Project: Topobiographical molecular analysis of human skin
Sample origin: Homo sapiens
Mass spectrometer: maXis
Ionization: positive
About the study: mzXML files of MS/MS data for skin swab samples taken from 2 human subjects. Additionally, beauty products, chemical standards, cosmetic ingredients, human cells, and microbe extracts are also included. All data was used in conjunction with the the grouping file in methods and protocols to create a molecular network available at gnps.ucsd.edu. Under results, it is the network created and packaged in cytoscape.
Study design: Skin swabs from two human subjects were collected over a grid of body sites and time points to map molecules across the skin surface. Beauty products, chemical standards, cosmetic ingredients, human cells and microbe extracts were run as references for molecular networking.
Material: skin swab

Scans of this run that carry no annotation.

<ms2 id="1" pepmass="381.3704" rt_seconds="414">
<peakList>
  <pt mz="159.117" intensity="100"/>
  <pt mz="261.259" intensity="59"/>
  <pt mz="165.162" intensity="51"/>
  <pt mz="201.160" intensity="49"/>
  <pt mz="145.098" intensity="42"/>
  <pt mz="351.696" intensity="39"/>
  <pt mz="97.101" intensity="38"/>
  <pt mz="133.100" intensity="37"/>
  <pt mz="157.098" intensity="35"/>
  <pt mz="107.086" intensity="34"/>
</peakList>
</ms2>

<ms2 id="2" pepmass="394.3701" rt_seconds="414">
<peakList>
  <pt mz="195.123" intensity="100"/>
  <pt mz="377.327" intensity="33"/>
  <pt mz="133.085" intensity="25"/>
  <pt mz="196.127" intensity="12"/>
  <pt mz="378.331" intensity="10"/>
  <pt mz="177.111" intensity="6"/>
  <pt mz="151.098" intensity="5"/>
  <pt mz="107.071" intensity="4"/>
  <pt mz="134.087" intensity="4"/>
  <pt mz="354.176" intensity="4"/>
</peakList>
</ms2>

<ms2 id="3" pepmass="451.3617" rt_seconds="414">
<peakList>
  <pt mz="415.322" intensity="100"/>
  <pt mz="416.322" intensity="47"/>
  <pt mz="433.333" intensity="38"/>
  <pt mz="397.308" intensity="26"/>
  <pt mz="373.313" intensity="19"/>
  <pt mz="435.376" intensity="18"/>
  <pt mz="189.095" intensity="17"/>
  <pt mz="434.331" intensity="16"/>
  <pt mz="171.078" intensity="15"/>
  <pt mz="374.310" intensity="14"/>
</peakList>
</ms2>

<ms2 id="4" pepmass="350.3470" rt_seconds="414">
<peakList>
  <pt mz="151.096" intensity="100"/>
  <pt mz="333.297" intensity="18"/>
  <pt mz="183.209" intensity="8"/>
  <pt mz="120.088" intensity="7"/>
  <pt mz="334.295" intensity="7"/>
  <pt mz="127.146" intensity="6"/>
  <pt mz="152.099" intensity="6"/>
  <pt mz="331.199" intensity="6"/>
  <pt mz="335.282" intensity="6"/>
  <pt mz="289.254" intensity="5"/>
</peakList>
</ms2>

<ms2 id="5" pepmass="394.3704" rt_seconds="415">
<peakList>
  <pt mz="195.123" intensity="100"/>
  <pt mz="377.326" intensity="45"/>
  <pt mz="133.086" intensity="17"/>
  <pt mz="378.329" intensity="16"/>
  <pt mz="177.113" intensity="7"/>
  <pt mz="196.127" intensity="5"/>
  <pt mz="197.126" intensity="4"/>
  <pt mz="271.265" intensity="3"/>
  <pt mz="107.073" intensity="3"/>
  <pt mz="272.267" intensity="3"/>
</peakList>
</ms2>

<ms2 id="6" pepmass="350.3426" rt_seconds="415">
<peakList>
  <pt mz="151.097" intensity="100"/>
  <pt mz="333.300" intensity="30"/>
  <pt mz="152.099" intensity="13"/>
  <pt mz="141.157" intensity="9"/>
  <pt mz="92.057" intensity="8"/>
  <pt mz="119.088" intensity="7"/>
  <pt mz="215.139" intensity="6"/>
  <pt mz="334.304" intensity="6"/>
  <pt mz="315.293" intensity="6"/>
  <pt mz="97.064" intensity="6"/>
</peakList>
</ms2>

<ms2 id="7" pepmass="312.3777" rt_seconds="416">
<peakList>
  <pt mz="107.088" intensity="100"/>
  <pt mz="217.077" intensity="96"/>
  <pt mz="293.281" intensity="85"/>
  <pt mz="193.981" intensity="81"/>
  <pt mz="226.070" intensity="81"/>
  <pt mz="218.126" intensity="77"/>
  <pt mz="223.884" intensity="77"/>
  <pt mz="257.251" intensity="77"/>
  <pt mz="211.180" intensity="73"/>
  <pt mz="252.180" intensity="73"/>
</peakList>
</ms2>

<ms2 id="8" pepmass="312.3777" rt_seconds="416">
<peakList>
  <pt mz="149.061" intensity="100"/>
  <pt mz="163.150" intensity="59"/>
  <pt mz="233.152" intensity="47"/>
  <pt mz="162.097" intensity="35"/>
  <pt mz="169.120" intensity="35"/>
  <pt mz="153.125" intensity="33"/>
  <pt mz="139.071" intensity="32"/>
  <pt mz="271.266" intensity="32"/>
  <pt mz="132.921" intensity="30"/>
  <pt mz="135.040" intensity="30"/>
</peakList>
</ms2>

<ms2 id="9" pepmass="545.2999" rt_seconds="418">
<peakList>
  <pt mz="142.939" intensity="100"/>
  <pt mz="309.281" intensity="76"/>
  <pt mz="441.323" intensity="73"/>
  <pt mz="239.094" intensity="58"/>
  <pt mz="216.041" intensity="51"/>
  <pt mz="227.123" intensity="51"/>
  <pt mz="432.502" intensity="51"/>
  <pt mz="121.067" intensity="49"/>
  <pt mz="229.195" intensity="49"/>
  <pt mz="315.198" intensity="49"/>
</peakList>
</ms2>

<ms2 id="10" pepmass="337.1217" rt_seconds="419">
<peakList>
  <pt mz="265.254" intensity="100"/>
  <pt mz="335.125" intensity="49"/>
  <pt mz="322.279" intensity="45"/>
  <pt mz="279.704" intensity="40"/>
  <pt mz="247.248" intensity="36"/>
  <pt mz="254.275" intensity="36"/>
  <pt mz="256.196" intensity="35"/>
  <pt mz="335.299" intensity="27"/>
</peakList>
</ms2>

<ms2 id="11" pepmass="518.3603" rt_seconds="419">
<peakList>
  <pt mz="421.353" intensity="100"/>
  <pt mz="177.092" intensity="89"/>
  <pt mz="438.379" intensity="45"/>
  <pt mz="422.357" intensity="38"/>
  <pt mz="377.193" intensity="25"/>
  <pt mz="105.034" intensity="25"/>
  <pt mz="178.094" intensity="17"/>
  <pt mz="439.381" intensity="10"/>
  <pt mz="133.086" intensity="9"/>
  <pt mz="423.357" intensity="9"/>
</peakList>
</ms2>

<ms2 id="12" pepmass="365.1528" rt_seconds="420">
<peakList>
  <pt mz="251.045" intensity="100"/>
  <pt mz="119.069" intensity="27"/>
  <pt mz="363.308" intensity="23"/>
  <pt mz="127.146" intensity="20"/>
  <pt mz="123.115" intensity="19"/>
  <pt mz="133.095" intensity="19"/>
  <pt mz="334.219" intensity="19"/>
  <pt mz="340.185" intensity="19"/>
  <pt mz="175.017" intensity="17"/>
  <pt mz="247.198" intensity="17"/>
</peakList>
</ms2>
